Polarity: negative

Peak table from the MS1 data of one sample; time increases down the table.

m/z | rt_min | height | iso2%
656.496 | 16.71 | 1.9e1 | -
1157.852 | 16.71 | 1.8e1 | -
1002.592 | 16.71 | 1.4e1 | -
1240.891 | 16.71 | 1.3e1 | -
963.773 | 16.72 | 3.3e1 | -
832.619 | 16.72 | 3.0e1 | -
964.789 | 16.72 | 2.9e1 | -
1144.861 | 16.72 | 1.9e1 | -
1091.848 | 16.73 | 5.5e1 | -
713.181 | 16.73 | 2.7e1 | -
1035.798 | 16.74 | 1.7e1 | -
1090.829 | 16.74 | 4.4e1 | -
999.794 | 16.74 | 2.4e1 | -
806.629 | 16.75 | 5.9e1 | -
1047.783 | 16.75 | 4.4e1 | -
1092.828 | 16.75 | 3.8e1 | -
1123.872 | 16.75 | 3.1e1 | -
1137.813 | 16.75 | 2.6e1 | -
1166.827 | 16.75 | 1.0e1 | -
982.790 | 16.76 | 3.3e1 | -
831.628 | 16.76 | 3.3e1 | -
846.625 | 16.76 | 3.3e1 | -
713.483 | 16.76 | 2.9e1 | -
1197.874 | 16.76 | 2.8e1 | -
925.684 | 16.76 | 2.5e1 | -
1210.911 | 16.76 | 2.0e1 | -
1283.913 | 16.76 | 1.6e1 | -
670.506 | 16.77 | 3.0e1 | -
925.209 | 16.77 | 2.9e1 | -
1081.747 | 16.77 | 2.6e1 | -
1281.961 | 16.77 | 2.5e1 | -
1351.998 | 16.77 | 2.1e1 | -
1139.817 | 16.77 | 1.8e1 | -
709.510 | 16.77 | 1.6e1 | -
325.183 | 16.77 | 1.3e1 | -
1100.847 | 16.77 | 1.2e1 | -
963.781 | 16.78 | 4.9e1 | -
1064.763 | 16.78 | 2.8e1 | -
199.854 | 16.78 | 2.6e1 | -
1338.046 | 16.78 | 2.1e1 | -
201.857 | 16.78 | 1.6e1 | -
1047.767 | 16.79 | 3.7e1 | -
807.608 | 16.79 | 2.6e1 | -
1101.823 | 16.79 | 4.1e1 | -
1239.911 | 16.79 | 2.5e1 | -
1028.779 | 16.79 | 1.7e1 | -
1123.858 | 16.80 | 3.8e1 | -
1161.886 | 16.80 | 3.3e1 | -
1011.812 | 16.80 | 3.0e1 | -
985.779 | 16.80 | 2.5e1 | -
125.933 | 16.80 | 2.3e1 | -
1441.073 | 16.80 | 1.1e1 | -
968.790 | 16.81 | 4.7e1 | -
759.605 | 16.81 | 3.5e1 | -
831.613 | 16.81 | 3.2e1 | -
409.285 | 16.81 | 2.6e1 | -
1198.975 | 16.82 | 2.3e1 | -
438.346 | 16.82 | 2.1e1 | -
920.688 | 16.82 | 1.5e1 | -
911.738 | 16.83 | 3.3e1 | -
1352.996 | 16.83 | 2.3e1 | -
1175.835 | 16.83 | 1.9e1 | -
670.520 | 16.84 | 5.2e1 | -
711.500 | 16.84 | 4.7e1 | -
1033.762 | 16.84 | 4.2e1 | -
1103.837 | 16.84 | 4.1e1 | -
655.505 | 16.84 | 3.4e1 | -
1209.893 | 16.84 | 2.3e1 | -
1047.799 | 16.85 | 5.0e1 | -
993.774 | 16.85 | 4.8e1 | -
1012.778 | 16.85 | 2.3e1 | -
1113.819 | 16.85 | 1.9e1 | -
719.459 | 16.85 | 1.7e1 | -
1702.223 | 16.85 | 1.4e1 | -
466.337 | 16.85 | 5.6e1 | -
1101.844 | 16.85 | 4.5e1 | -
910.725 | 16.85 | 4.4e1 | -
1108.841 | 16.85 | 4.0e1 | -
1065.745 | 16.85 | 3.6e1 | -
832.615 | 16.85 | 2.8e1 | -
1099.809 | 16.85 | 2.8e1 | -
890.701 | 16.85 | 2.4e1 | -
1240.947 | 16.85 | 2.1e1 | -
114.941 | 16.85 | 2.0e1 | -
685.510 | 16.86 | 5.9e1 | -
383.189 | 16.86 | 4.0e1 | -
789.546 | 16.86 | 3.7e1 | -
1283.934 | 16.86 | 3.4e1 | -
1172.800 | 16.86 | 2.2e1 | -
1062.786 | 16.86 | 1.9e1 | -
1237.890 | 16.86 | 1.9e1 | -
125.926 | 16.86 | 1.7e1 | -
929.674 | 16.87 | 4.0e1 | -
790.538 | 16.87 | 3.6e1 | -
923.664 | 16.87 | 3.6e1 | -
953.789 | 16.87 | 3.6e1 | -
1297.931 | 16.87 | 3.1e1 | -
1296.956 | 16.87 | 2.9e1 | -
695.496 | 16.87 | 2.7e1 | -
931.686 | 16.87 | 2.6e1 | -
293.183 | 16.87 | 2.5e1 | -
1282.971 | 16.87 | 2.5e1 | -
1267.945 | 16.87 | 2.3e1 | -
1268.929 | 16.87 | 2.1e1 | -
1125.828 | 16.87 | 2.0e1 | -
1069.707 | 16.87 | 1.6e1 | -
1149.865 | 16.88 | 4.8e1 | -
1117.834 | 16.88 | 3.5e1 | -
831.610 | 16.88 | 3.3e1 | -
1144.852 | 16.88 | 3.2e1 | -
945.684 | 16.88 | 3.0e1 | -
1700.176 | 16.88 | 2.9e1 | -
875.689 | 16.88 | 2.7e1 | -
1013.778 | 16.88 | 2.1e1 | -
529.412 | 16.88 | 1.6e1 | -
747.535 | 16.88 | 1.4e1 | -
699.506 | 16.89 | 4.3e1 | -
1225.893 | 16.89 | 3.5e1 | -
1162.888 | 16.89 | 3.4e1 | -
801.607 | 16.89 | 3.3e1 | -
1175.887 | 16.89 | 2.7e1 | -
125.929 | 16.89 | 2.1e1 | -
1179.821 | 16.89 | 1.8e1 | -
468.358 | 16.89 | 1.8e1 | -
1310.987 | 16.89 | 1.7e1 | -
1129.852 | 16.90 | 4.1e1 | -
1099.833 | 16.90 | 2.6e1 | -
1178.836 | 16.90 | 2.1e1 | -
1050.759 | 16.90 | 2.9e1 | -
482.349 | 16.90 | 2.8e1 | -
1251.912 | 16.90 | 2.2e1 | -
1127.817 | 16.90 | 1.6e1 | -
1227.939 | 16.90 | 1.6e1 | -
585.390 | 16.91 | 5.3e1 | -
1141.843 | 16.91 | 4.4e1 | -
182.990 | 16.91 | 1.7e1 | -
1089.804 | 16.92 | 5.0e1 | -
485.290 | 16.92 | 3.9e1 | -
994.778 | 16.92 | 3.5e1 | -
1013.818 | 16.92 | 2.5e1 | -
1198.929 | 16.92 | 2.4e1 | -
713.492 | 16.92 | 2.0e1 | -
897.710 | 16.92 | 2.0e1 | -
102.935 | 16.92 | 1.7e1 | -
201.860 | 16.92 | 1.7e1 | -
1154.858 | 16.92 | 1.6e1 | -
1139.821 | 16.92 | 1.3e1 | -
1282.951 | 16.93 | 3.1e1 | -
998.800 | 16.93 | 3.1e1 | -
969.769 | 16.93 | 2.7e1 | -
817.595 | 16.93 | 2.4e1 | -
1015.790 | 16.93 | 1.7e1 | -
874.668 | 16.94 | 4.3e1 | -
144.928 | 16.94 | 2.9e1 | -
1163.863 | 16.94 | 2.7e1 | -
293.177 | 16.94 | 2.7e1 | -
1224.896 | 16.94 | 2.6e1 | -
1226.906 | 16.94 | 2.4e1 | -
167.880 | 16.94 | 1.3e1 | -
916.676 | 16.95 | 4.7e1 | -
1142.837 | 16.95 | 3.1e1 | -
395.265 | 16.95 | 2.6e1 | -
409.281 | 16.95 | 1.7e1 | -
871.651 | 16.95 | 3.4e1 | -
693.525 | 16.95 | 2.8e1 | -
653.511 | 16.95 | 1.1e1 | -
1151.861 | 16.96 | 4.2e1 | -
199.853 | 16.96 | 3.2e1 | -
1100.796 | 16.97 | 2.8e1 | -
293.183 | 16.97 | 2.6e1 | -
1038.742 | 16.97 | 1.5e1 | -
577.450 | 16.98 | 5.2e1 | -
1156.842 | 16.98 | 2.4e1 | -
485.283 | 17.00 | 4.5e1 | -
1061.813 | 17.00 | 2.9e1 | -
721.458 | 17.01 | 3.3e1 | -
1158.849 | 17.01 | 2.5e1 | -
578.454 | 17.01 | 2.4e1 | -
998.784 | 17.01 | 2.3e1 | -
1019.764 | 17.01 | 1.9e1 | -
1160.856 | 17.01 | 1.8e1 | -
577.441 | 17.01 | 4.5e1 | -
978.753 | 17.01 | 2.6e1 | -
1014.797 | 17.02 | 2.6e1 | -
1337.990 | 17.03 | 4.4e1 | -
1063.774 | 17.03 | 4.3e1 | -
641.418 | 17.03 | 4.0e1 | -
1179.845 | 17.03 | 3.6e1 | -
943.710 | 17.03 | 3.2e1 | -
1057.769 | 17.03 | 2.3e1 | -
1054.769 | 17.03 | 1.6e1 | -
999.799 | 17.04 | 5.8e1 | -
1117.848 | 17.04 | 5.6e1 | -
817.614 | 17.04 | 4.6e1 | -
495.341 | 17.04 | 4.5e1 | -
711.501 | 17.04 | 4.3e1 | -
1132.855 | 17.04 | 4.3e1 | -
845.616 | 17.04 | 4.2e1 | -
134.894 | 17.04 | 4.2e1 | -
822.602 | 17.04 | 4.1e1 | -
1700.194 | 17.04 | 3.9e1 | -
1035.735 | 17.04 | 3.9e1 | -
890.704 | 17.04 | 3.5e1 | -
1310.931 | 17.04 | 3.3e1 | -
1212.925 | 17.04 | 3.2e1 | -
691.522 | 17.04 | 3.1e1 | -
1299.948 | 17.04 | 2.4e1 | -
1008.794 | 17.04 | 2.4e1 | -
627.440 | 17.05 | 5.8e1 | -
725.508 | 17.05 | 5.6e1 | -
1049.773 | 17.05 | 5.2e1 | -
1267.915 | 17.05 | 5.0e1 | -
1239.903 | 17.05 | 4.6e1 | -
1209.879 | 17.05 | 4.6e1 | 87
1352.999 | 17.05 | 4.3e1 | -
1297.915 | 17.05 | 4.0e1 | -
1196.875 | 17.05 | 3.9e1 | -
1338.973 | 17.05 | 3.4e1 | -
1173.849 | 17.05 | 3.1e1 | -
1023.770 | 17.05 | 2.9e1 | -
1152.846 | 17.05 | 2.9e1 | -
983.788 | 17.05 | 2.8e1 | -
790.568 | 17.05 | 2.5e1 | -
1177.839 | 17.05 | 2.5e1 | -
1038.721 | 17.05 | 2.4e1 | -
114.937 | 17.05 | 2.2e1 | -
997.775 | 17.06 | 5.5e1 | -
1161.884 | 17.06 | 5.5e1 | -
574.432 | 17.06 | 5.1e1 | -
1281.941 | 17.06 | 5.1e1 | -
1145.842 | 17.06 | 4.9e1 | -
977.762 | 17.06 | 4.4e1 | -
655.499 | 17.06 | 4.1e1 | -
1226.892 | 17.06 | 3.8e1 | -
931.676 | 17.06 | 3.8e1 | -
925.228 | 17.06 | 3.5e1 | -
943.683 | 17.06 | 3.4e1 | -
599.357 | 17.06 | 2.8e1 | -
918.694 | 17.06 | 2.7e1 | -
833.611 | 17.06 | 2.6e1 | -
534.323 | 17.06 | 2.5e1 | -
136.895 | 17.06 | 2.4e1 | -
713.177 | 17.06 | 2.2e1 | -
1065.757 | 17.06 | 5.0e1 | -
1143.853 | 17.06 | 4.4e1 | -
1153.849 | 17.06 | 3.8e1 | -
1283.911 | 17.06 | 3.5e1 | -
981.551 | 17.06 | 3.0e1 | -
134.898 | 17.07 | 4.6e1 | -
705.502 | 17.07 | 2.1e1 | -
947.691 | 17.07 | 1.5e1 | -
1019.766 | 17.08 | 2.9e1 | -
642.439 | 17.08 | 2.4e1 | -
1289.932 | 17.08 | 1.4e1 | -
483.326 | 17.09 | 1.4e1 | -
997.797 | 17.10 | 3.9e1 | -
982.582 | 17.10 | 2.3e1 | -
1130.816 | 17.10 | 2.3e1 | -
873.675 | 17.11 | 5.4e1 | -
1197.891 | 17.11 | 4.1e1 | -
144.924 | 17.11 | 4.1e1 | -
1210.878 | 17.11 | 2.7e1 | -
829.612 | 17.11 | 2.0e1 | -
886.692 | 17.11 | 1.8e1 | -
1339.008 | 17.12 | 3.0e1 | -
885.662 | 17.12 | 2.6e1 | -
201.860 | 17.12 | 2.8e1 | -
1068.778 | 17.12 | 1.6e1 | -
1137.863 | 17.13 | 3.5e1 | -
1219.795 | 17.13 | 2.7e1 | -
926.237 | 17.13 | 1.9e1 | -
1439.990 | 17.13 | 1.9e1 | -
1163.873 | 17.14 | 3.3e1 | -
1152.821 | 17.14 | 2.5e1 | -
1057.776 | 17.14 | 2.3e1 | -
1131.832 | 17.15 | 3.8e1 | -
911.734 | 17.15 | 3.1e1 | -
1172.792 | 17.15 | 2.5e1 | -
725.533 | 17.15 | 2.0e1 | -
1313.932 | 17.15 | 1.4e1 | -
993.789 | 17.16 | 4.9e1 | -
977.751 | 17.16 | 3.6e1 | -
1035.765 | 17.16 | 3.4e1 | -
1118.830 | 17.16 | 3.4e1 | -
1240.919 | 17.16 | 3.3e1 | -
995.761 | 17.16 | 3.2e1 | -
1086.810 | 17.16 | 2.7e1 | -
395.259 | 17.16 | 2.5e1 | -
937.680 | 17.16 | 1.8e1 | -
930.688 | 17.17 | 4.4e1 | -
1011.775 | 17.17 | 3.5e1 | -
1143.868 | 17.17 | 3.3e1 | -
1099.802 | 17.17 | 3.3e1 | -
1283.926 | 17.17 | 3.1e1 | -
874.652 | 17.17 | 2.7e1 | -
199.853 | 17.17 | 4.6e1 | -
1050.772 | 17.17 | 3.4e1 | -
482.327 | 17.17 | 3.4e1 | -
1173.897 | 17.17 | 2.4e1 | -
1279.882 | 17.17 | 2.0e1 | -
823.601 | 17.17 | 1.8e1 | -
1066.746 | 17.18 | 4.7e1 | -
1102.831 | 17.18 | 4.1e1 | -
924.724 | 17.18 | 2.0e1 | -
1160.854 | 17.18 | 1.6e1 | -
807.617 | 17.19 | 3.5e1 | -
705.471 | 17.19 | 3.2e1 | -
1298.935 | 17.19 | 2.7e1 | -
1323.929 | 17.19 | 1.5e1 | -
134.898 | 17.20 | 5.3e1 | -
929.673 | 17.20 | 5.1e1 | -
1296.920 | 17.20 | 4.5e1 | -
1353.979 | 17.20 | 2.4e1 | -
114.935 | 17.20 | 2.3e1 | -
1263.907 | 17.20 | 1.4e1 | -
963.775 | 17.21 | 5.8e1 | -
685.499 | 17.21 | 5.0e1 | -
1282.953 | 17.21 | 4.1e1 | -
831.616 | 17.21 | 3.4e1 | -
1176.894 | 17.21 | 2.2e1 | -
1100.815 | 17.21 | 2.1e1 | -
1162.885 | 17.22 | 4.7e1 | -
1295.936 | 17.22 | 4.4e1 | -
136.890 | 17.22 | 1.9e1 | -
846.616 | 17.22 | 1.7e1 | -
102.934 | 17.22 | 1.5e1 | -
169.882 | 17.22 | 1.5e1 | -
1161.855 | 17.23 | 4.8e1 | -
1108.842 | 17.23 | 4.2e1 | -
994.813 | 17.23 | 3.6e1 | -
871.666 | 17.23 | 2.8e1 | -
885.682 | 17.23 | 2.7e1 | -
1128.847 | 17.23 | 2.0e1 | -
136.894 | 17.23 | 1.8e1 | -
325.188 | 17.23 | 1.8e1 | -
677.420 | 17.23 | 1.5e1 | -
806.621 | 17.23 | 5.9e1 | -
917.683 | 17.23 | 4.5e1 | -
1063.768 | 17.23 | 3.7e1 | -
1224.903 | 17.23 | 3.4e1 | -
925.230 | 17.23 | 3.0e1 | -
1167.811 | 17.23 | 1.6e1 | -
1131.850 | 17.24 | 5.2e1 | -
982.777 | 17.24 | 4.2e1 | -
1157.851 | 17.24 | 3.2e1 | -
438.348 | 17.24 | 3.0e1 | -
1163.842 | 17.24 | 2.6e1 | -
1076.789 | 17.24 | 1.5e1 | -
1140.827 | 17.24 | 1.3e1 | -
1034.792 | 17.25 | 4.5e1 | -
1212.914 | 17.25 | 2.5e1 | -
1130.864 | 17.25 | 1.9e1 | -
1233.848 | 17.25 | 1.8e1 | -
293.180 | 17.25 | 1.5e1 | -
916.666 | 17.26 | 4.7e1 | -
1064.771 | 17.26 | 2.4e1 | -
1252.883 | 17.26 | 1.8e1 | -
1104.834 | 17.27 | 3.7e1 | -
998.786 | 17.27 | 3.3e1 | -
1099.813 | 17.27 | 3.2e1 | -
1146.828 | 17.27 | 2.7e1 | -
1041.755 | 17.27 | 2.2e1 | -
1284.965 | 17.27 | 2.2e1 | -
1014.803 | 17.27 | 2.1e1 | -
1116.824 | 17.27 | 1.7e1 | -
926.241 | 17.27 | 1.6e1 | -
101.935 | 17.28 | 5.1e1 | -
1223.874 | 17.28 | 4.2e1 | -
627.455 | 17.28 | 3.8e1 | -
1013.813 | 17.28 | 2.8e1 | -
585.374 | 17.28 | 2.3e1 | -
1036.767 | 17.28 | 1.8e1 | -
872.656 | 17.28 | 1.8e1 | -
993.782 | 17.28 | 5.2e1 | -
963.784 | 17.28 | 5.1e1 | -
929.689 | 17.28 | 4.4e1 | -
1102.825 | 17.28 | 3.6e1 | -
686.502 | 17.28 | 2.4e1 | -
1210.877 | 17.29 | 2.9e1 | -
1151.853 | 17.29 | 2.9e1 | -
1237.891 | 17.29 | 2.5e1 | -
486.290 | 17.29 | 2.2e1 | -
953.787 | 17.30 | 3.5e1 | -
703.469 | 17.30 | 2.8e1 | -
925.664 | 17.30 | 2.6e1 | -
1005.740 | 17.30 | 2.6e1 | -
1164.853 | 17.30 | 2.0e1 | -
910.716 | 17.31 | 4.8e1 | -
1225.888 | 17.31 | 3.8e1 | -
1268.919 | 17.31 | 2.6e1 | -
919.686 | 17.31 | 2.4e1 | -
1113.827 | 17.31 | 2.4e1 | -
1339.967 | 17.31 | 2.1e1 | -
1086.835 | 17.31 | 2.1e1 | -
1207.849 | 17.31 | 1.7e1 | -
997.783 | 17.32 | 4.4e1 | -
775.557 | 17.32 | 3.4e1 | -
1163.867 | 17.32 | 3.2e1 | -
1127.848 | 17.32 | 2.0e1 | -
1311.941 | 17.33 | 2.5e1 | -
